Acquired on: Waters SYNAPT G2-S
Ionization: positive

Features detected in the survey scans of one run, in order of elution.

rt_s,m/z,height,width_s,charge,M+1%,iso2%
345,201.888,3.3e2,5,-,-,-
345,173.079,2.7e2,21,-,-,-
345,170.096,1.2e2,7,-,-,-
345,209.928,4.1e2,17,-,-,-
345,301.074,3.8e2,4,-,-,-
346,208.943,3.7e2,4,-,-,-
346,166.958,1.7e2,17,-,-,-
346,215.123,1.4e2,4,-,-,-
346,161.096,1.2e2,5,-,-,-
346,183.920,9.1e1,4,-,-,-
346,130.966,4.0e2,13,-,-,-
346,101.964,2.1e2,3,-,-,-
346,395.675,2.0e2,6,-,-,-
346,347.818,1.5e2,9,-,-,-
347,241.882,4.1e2,4,-,-,-
347,115.963,2.3e2,4,-,-,-
347,225.109,1.9e2,4,-,-,-
347,413.263,1.5e2,9,-,-,-
347,348.068,2.9e2,9,-,-,-
347,151.924,2.6e2,3,-,-,-
347,143.959,2.4e2,6,-,-,-
347,218.929,2.3e2,6,-,-,-
347,236.936,2.0e2,6,-,-,-
347,624.135,2.0e2,5,-,-,-
347,125.108,1.6e2,5,-,-,-
347,111.092,7.9e1,10,-,-,-
348,94.966,4.3e2,11,-,-,-
348,305.155,3.3e2,9,-,-,-
348,218.866,2.2e2,14,-,-,-
348,429.238,1.2e2,11,-,-,-
348,130.159,9.6e1,8,-,-,-
348,140.961,2.6e2,10,-,-,-
348,179.917,2.4e2,3,-,-,-
348,616.645,1.7e2,6,-,-,-
348,140.068,1.6e2,24,-,-,-
349,179.064,1.6e2,14,-,-,-
349,230.889,4.6e2,9,-,-,-
349,184.885,3.1e2,4,-,-,-
349,118.086,2.4e2,9,-,-,-
349,138.989,2.2e2,7,-,-,-
349,208.939,1.5e2,4,-,-,-
349,141.935,1.1e2,20,-,-,-
350,158.962,2.3e2,9,-,-,-
350,97.962,2.2e2,4,-,-,-
350,187.125,1.8e2,6,-,-,-
350,201.109,1.1e2,5,-,-,-
350,280.869,1.1e2,5,-,-,-
350,88.014,7.5e1,4,-,-,-
350,170.976,1.7e2,10,-,-,-
351,193.929,5.2e2,4,-,-,-
351,171.148,2.9e2,11,-,-,-
351,194.117,2.6e2,11,-,-,-
351,790.343,2.2e2,17,-,-,-
351,127.979,2.2e2,45,-,-,-
351,126.986,1.0e2,5,-,-,-
352,167.917,2.4e2,12,-,-,-
352,275.889,2.1e2,9,-,-,-
352,344.579,1.5e2,9,-,-,-
352,155.976,1.2e2,4,-,-,-
355,307.859,2.3e2,7,-,-,-
355,158.002,8.8e1,7,-,-,-
355,173.077,2.6e2,10,-,-,-
355,117.935,1.6e2,10,-,-,-
355,616.651,1.6e2,5,-,-,-
355,192.940,1.4e2,6,-,-,-
356,181.932,4.7e2,13,-,-,-
356,139.963,1.8e2,19,-,-,-
356,200.145,1.3e2,3,-,-,-
357,136.931,4.2e2,11,-,-,-
357,231.080,1.8e2,3,-,-,-
357,101.940,1.5e2,21,-,-,-
357,182.191,1.0e2,5,-,-,-
357,231.121,2.6e2,8,-,-,-
357,428.036,1.8e2,3,-,-,-
357,217.862,1.6e2,7,-,-,-
357,140.992,1.4e2,4,-,-,-
357,126.987,8.7e1,3,-,-,-
358,243.883,1.8e2,4,-,-,-
358,363.552,1.6e2,6,-,-,-
358,261.132,1.5e2,3,-,-,-
358,142.965,3.3e2,9,-,-,-
358,156.890,1.4e2,8,-,-,-
358,249.091,1.2e2,16,-,-,-
359,116.976,2.3e2,12,-,-,-
359,624.136,1.8e2,4,-,-,-
359,395.676,1.7e2,4,-,-,-
359,429.236,1.1e2,3,-,-,-
359,317.049,1.0e2,5,-,-,-
359,624.630,2.7e2,8,-,-,-
359,247.893,2.5e2,4,-,-,-
359,790.339,2.0e2,34,-,-,-
359,101.965,1.8e2,13,-,-,-
360,158.096,4.1e2,3,-,-,-
360,190.930,3.8e2,5,-,-,-
360,144.982,1.7e2,13,-,-,-
360,201.113,1.4e2,4,-,-,-
360,138.989,1.4e2,9,-,-,-
361,142.967,4.1e2,4,-,-,-
361,137.964,3.7e2,3,-,-,-
361,124.955,2.4e2,5,-,-,-
361,103.956,2.0e2,8,-,-,-
361,115.008,1.4e2,9,-,-,-
361,156.042,2.4e2,16,-,-,-
361,133.086,1.5e2,5,-,-,-
361,371.539,1.5e2,10,-,-,-
361,150.127,1.0e2,8,-,-,-
362,327.199,4.2e2,5,-,-,-
362,231.123,3.4e2,6,-,-,-
362,258.885,2.8e2,4,-,-,-
362,392.814,1.6e2,18,-,-,-
362,233.912,1.1e2,4,-,-,-
362,149.022,2.2e2,3,-,-,-
363,194.115,3.3e2,5,-,-,-
363,219.051,1.9e2,3,-,-,-
363,161.095,1.9e2,12,-,-,-
363,191.144,1.5e2,3,-,-,-
363,309.934,1.1e2,12,-,-,-
363,131.950,3.1e2,3,-,-,-
363,111.968,2.5e2,8,-,-,-
363,152.056,2.0e2,10,-,-,-
363,93.974,1.1e2,8,-,-,-
364,229.105,2.5e2,19,-,-,-
364,275.889,1.7e2,5,-,-,-
364,98.985,1.6e2,16,-,-,-
364,183.922,1.1e2,4,-,-,-
364,189.936,1.0e2,5,-,-,-
364,136.061,4.4e2,5,-,-,-
364,229.142,1.6e2,5,-,-,-
364,225.911,1.2e2,8,-,-,-
365,99.969,3.3e2,17,-,-,-
365,688.151,2.2e2,11,-,-,-
365,236.938,2.2e2,8,-,-,-
365,98.970,2.0e2,10,-,-,-
365,605.274,1.8e2,8,-,-,-
365,277.883,1.2e2,5,-,-,-
367,181.932,3.7e2,5,-,-,-
367,279.861,2.4e2,9,-,-,-
367,145.035,1.5e2,6,-,-,-
367,429.238,1.5e2,6,-,-,-
368,231.119,5.7e2,4,-,-,-
368,327.199,5.0e2,6,-,-,-
368,379.132,2.3e2,11,-,-,-
368,102.954,2.0e2,5,-,-,-
368,365.155,1.7e2,12,-,-,-
368,231.081,1.6e2,8,-,-,-
368,174.185,5.0e2,5,-,-,-
368,109.969,2.1e2,18,-,-,-
368,301.076,2.0e2,8,-,-,-
368,349.178,2.0e2,7,-,-,-
369,149.024,2.4e2,4,-,-,-
369,142.086,2.4e2,6,-,-,-
369,261.905,1.2e2,6,-,-,-
369,179.915,1.2e2,8,-,-,-
369,104.008,5.5e2,6,-,-,-
369,349.184,3.5e2,10,-,-,-
369,624.135,1.9e2,7,-,-,-
369,597.678,1.3e2,4,-,-,-
369,199.180,1.2e2,12,-,-,-
369,348.887,9.3e1,2,-,-,-
370,100.932,2.4e2,11,-,-,-
370,218.927,2.0e2,16,-,-,-
370,138.992,1.9e2,5,-,-,-
370,395.674,1.7e2,10,-,-,-
370,201.109,1.4e2,7,-,-,-
370,117.935,1.2e2,5,-,-,-
370,219.117,2.2e2,7,-,-,-
370,158.003,2.0e2,7,-,-,-
370,112.051,1.5e2,13,-,-,-
371,268.909,3.8e2,25,-,-,-
371,171.149,3.4e2,11,-,-,-
371,219.114,2.7e2,4,-,-,-
371,301.071,2.7e2,10,-,-,-
371,140.068,2.0e2,14,-,-,-
371,187.124,1.2e2,8,-,-,-
371,225.108,1.1e2,8,-,-,-
371,97.961,1.1e2,3,-,-,-
371,371.037,3.0e2,3,-,-,-
371,279.866,2.3e2,7,-,-,-
371,262.855,2.1e2,7,-,-,-
371,178.127,1.4e2,5,-,-,-
372,102.013,4.3e2,18,-,-,-
372,290.859,1.8e2,6,-,-,-
373,114.969,3.9e2,9,-,-,-
373,116.977,3.2e2,6,-,-,-
373,149.023,2.0e2,4,-,-,-
374,138.971,3.0e2,4,-,-,-
374,143.958,1.8e2,11,-,-,-
374,101.940,1.4e2,16,-,-,-
374,219.054,4.2e2,4,-,-,-
374,194.116,3.1e2,4,-,-,-
374,94.967,2.4e2,4,-,-,-
374,193.929,2.1e2,3,-,-,-
374,141.001,1.5e2,8,-,-,-
374,150.127,1.2e2,4,-,-,-
374,117.961,1.2e2,7,-,-,-
374,138.055,1.1e2,6,-,-,-
375,140.966,1.7e2,4,-,-,-
375,140.995,1.6e2,7,-,-,-
375,182.190,1.2e2,4,-,-,-
375,625.636,9.7e1,5,-,-,-
375,245.136,2.2e2,4,-,-,-
375,428.033,2.0e2,4,-,-,-
375,225.912,1.7e2,5,-,-,-
375,309.939,8.4e1,10,-,-,-
376,184.885,3.7e2,13,-,-,-
376,241.098,3.0e2,14,-,-,-
376,257.098,2.7e2,24,-,-,-
376,158.961,2.9e2,7,-,-,-
376,513.240,2.3e2,3,-,-,-
376,156.890,1.8e2,2,-,-,-
377,187.126,2.0e2,7,-,-,-
377,413.263,1.8e2,14,-,-,-
377,214.113,2.3e2,26,-,-,-
377,262.860,2.0e2,10,-,-,-
377,409.182,1.7e2,17,-,-,-
377,117.935,1.7e2,5,-,-,-
380,114.972,3.5e2,7,-,-,-
380,131.950,3.5e2,6,-,-,-
380,393.210,2.8e2,12,-,-,-
380,99.970,2.5e2,7,-,-,-
380,170.978,2.1e2,13,-,-,-
380,192.938,1.5e2,11,-,-,-
380,790.350,1.2e2,6,-,-,-
381,182.963,4.5e2,3,-,-,-
381,201.886,3.6e2,16,-,-,-
381,258.885,2.4e2,29,-,-,-
381,145.034,2.0e2,10,-,-,-
381,140.961,1.4e2,7,-,-,-
382,624.130,3.3e2,5,-,-,-
382,166.960,1.8e2,8,-,-,-
382,101.964,1.3e2,14,-,-,-
383,114.966,3.6e2,8,-,-,-
383,156.042,2.4e2,23,-,-,-
383,179.063,1.5e2,9,-,-,-
383,242.886,1.4e2,7,-,-,-
383,303.882,1.4e2,10,-,-,-
383,113.940,1.3e2,11,-,-,-
384,197.128,2.2e2,7,-,-,-
384,144.080,1.8e2,12,-,-,-
384,597.677,1.8e2,9,-,-,-
384,347.814,1.6e2,10,-,-,-
384,428.039,1.5e2,11,-,-,-
385,131.930,2.6e2,13,-,-,-
385,261.128,2.3e2,10,-,-,-
385,149.024,2.4e2,4,-,-,-
385,307.859,2.1e2,29,-,-,-
385,218.928,1.9e2,22,-,-,-
385,217.129,1.4e2,7,-,-,-
385,179.916,1.2e2,7,-,-,-
386,143.958,1.6e2,8,-,-,-
386,331.842,1.6e2,5,-,-,-
387,371.226,4.8e2,6,-,-,-
387,277.095,4.5e2,16,-,-,-
387,152.056,1.9e2,10,-,-,-
387,233.073,1.5e2,11,-,-,-
387,341.093,1.3e2,17,-,-,-
388,199.150,3.4e2,10,-,-,-
388,231.098,2.6e2,23,-,-,-
388,218.868,2.4e2,7,-,-,-
388,118.086,2.2e2,6,-,-,-
388,141.935,1.5e2,22,-,-,-
388,191.142,1.1e2,8,-,-,-
389,236.937,1.9e2,11,-,-,-
389,513.235,1.9e2,9,-,-,-
389,279.863,1.4e2,14,-,-,-
390,173.078,4.6e2,5,-,-,-
390,171.100,3.0e2,10,-,-,-
390,213.888,2.1e2,15,-,-,-
390,688.154,2.0e2,24,-,-,-
390,246.862,1.7e2,19,-,-,-
393,190.933,5.5e2,20,-,-,-
393,209.927,3.6e2,19,-,-,-
394,158.096,3.7e2,10,-,-,-
394,141.983,3.5e2,11,-,-,-
395,437.234,2.7e2,15,-,-,-
395,161.011,2.0e2,21,-,-,-
395,275.890,2.0e2,11,-,-,-
396,222.960,1.3e2,8,-,-,-
397,150.126,1.8e2,12,-,-,-
397,114.092,1.6e2,9,-,-,-
397,109.969,1.3e2,11,-,-,-
397,139.962,9.9e1,9,-,-,-
398,97.962,2.5e2,13,-,-,-
398,624.632,2.4e2,18,-,-,-
398,161.095,2.0e2,26,-,-,-
398,95.973,1.3e2,4,-,-,-
399,413.262,1.2e2,7,-,-,-
401,217.106,4.7e2,8,-,-,-
401,432.279,3.9e2,15,-,-,-
401,157.084,3.2e2,26,-,-,-
401,138.991,1.8e2,11,-,-,-
401,688.157,1.5e2,5,-,-,-
402,192.948,5.4e2,32,-,-,-
402,158.098,4.7e2,8,-,-,-
402,193.931,2.1e2,14,-,-,-
402,98.985,1.4e2,14,-,-,-
405,261.129,2.5e2,16,-,-,-
406,209.928,5.0e2,9,-,-,-
406,222.960,2.4e2,6,-,-,-
406,429.236,2.0e2,8,-,-,-
406,756.185,1.1e2,6,-,-,-
406,219.057,2.1e2,20,-,-,-
407,476.305,4.3e2,7,-,-,-
407,443.035,3.5e2,9,-,-,-
407,116.976,2.4e2,13,-,-,-
407,262.855,2.3e2,8,-,-,-
407,409.023,2.1e2,9,-,-,-
408,101.940,1.9e2,12,-,-,-
408,413.265,1.4e2,5,-,-,-
408,506.783,3.8e2,4,-,-,-
409,371.037,2.4e2,16,-,-,-
410,688.154,2.5e2,7,-,-,-
410,118.086,2.0e2,18,-,-,-
410,533.634,3.8e2,8,-,-,-
410,199.094,3.7e2,7,-,-,-
410,639.958,2.7e2,6,-,-,-
410,236.937,2.6e2,11,-,-,-
410,103.955,2.5e2,4,-,-,-
411,245.136,3.9e2,7,-,-,-
411,115.964,3.2e2,2,-,-,-
411,156.042,1.6e2,6,-,-,-
412,194.117,5.7e2,24,-,-,-
412,141.983,4.6e2,23,-,-,-
412,172.977,3.1e2,8,-,-,-
412,259.151,2.5e2,6,-,-,-
413,181.931,3.9e2,4,-,-,-
413,184.884,3.5e2,10,-,-,-
413,290.858,2.2e2,8,-,-,-
413,222.960,2.0e2,4,-,-,-
413,94.965,4.6e2,16,-,-,-
413,193.929,2.0e2,6,-,-,-
414,111.969,2.8e2,6,-,-,-
414,279.865,1.9e2,3,-,-,-
415,182.962,3.9e2,7,-,-,-
415,167.918,2.5e2,7,-,-,-
416,142.966,4.3e2,7,-,-,-
416,481.258,3.7e2,6,-,-,-
418,104.008,5.5e2,7,-,-,-
418,241.883,3.5e2,30,-,-,-
418,124.957,2.4e2,13,-,-,-
418,214.917,4.4e2,10,-,-,-
419,348.071,3.0e2,23,-,-,-
421,199.094,3.1e2,4,-,-,-
421,100.957,5.3e2,15,-,-,-
421,301.074,3.0e2,12,-,-,-
422,217.104,5.5e2,21,-,-,-
425,780.796,5.3e2,5,-,-,-
425,130.966,5.4e2,16,-,-,-
683,569.157,5.5e2,49,-,-,-
687,417.260,5.4e2,26,-,-,-
689,644.530,4.4e2,26,-,-,-
693,417.016,5.2e2,27,-,-,-
693,526.314,4.9e2,23,-,-,-
697,109.101,5.3e2,19,-,-,-
697,143.981,3.7e2,17,-,-,-
699,285.093,5.3e2,23,-,-,-
699,105.070,4.3e2,38,-,-,-
701,629.454,3.5e2,13,-,-,-
703,209.154,5.5e2,13,-,-,-
703,605.540,4.1e2,17,-,-,-
706,96.961,3.5e2,46,-,-,-
706,241.215,3.3e2,26,-,-,-
708,805.486,5.3e2,13,-,-,-
708,479.270,4.8e2,26,-,-,-
708,477.298,4.1e2,25,-,-,-
710,848.523,5.7e2,15,-,-,-
710,199.073,5.3e2,23,-,-,-
710,377.209,4.4e2,17,-,-,-
710,617.451,2.2e2,8,-,-,-
712,775.536,3.2e2,17,-,-,-
712,149.132,3.0e2,23,-,-,-
714,90.507,4.5e2,28,-,-,-
714,962.407,4.0e2,23,-,-,-
714,88.004,3.4e2,15,-,-,-
717,219.990,4.1e2,11,-,-,-
717,411.346,2.9e2,17,-,-,-
719,313.141,5.5e2,21,-,-,-
719,313.234,5.4e2,21,-,-,-
719,225.112,4.6e2,51,-,-,-
719,358.201,4.4e2,28,-,-,-
719,623.315,4.0e2,29,-,-,-
719,269.209,4.0e2,15,-,-,-
719,605.546,2.8e2,13,-,-,-
721,326.214,5.2e2,51,-,-,-
721,467.225,4.9e2,41,-,-,-
721,405.260,4.6e2,8,-,-,-
721,102.954,4.3e2,30,-,-,-
721,182.961,4.1e2,26,-,-,-
721,679.471,4.0e2,17,-,-,-
721,635.490,3.7e2,17,-,-,-
721,245.880,3.1e2,29,-,-,-
723,427.302,2.8e2,8,-,-,-
725,579.531,4.6e2,11,-,-,-
727,884.668,5.6e2,31,-,-,-
727,550.431,5.4e2,38,-,-,-
727,255.231,3.6e2,25,-,-,-
727,295.200,2.7e2,23,-,-,-
730,255.173,3.9e2,9,-,-,-
730,657.567,2.1e2,19,-,-,-
732,143.959,4.2e2,32,-,-,-
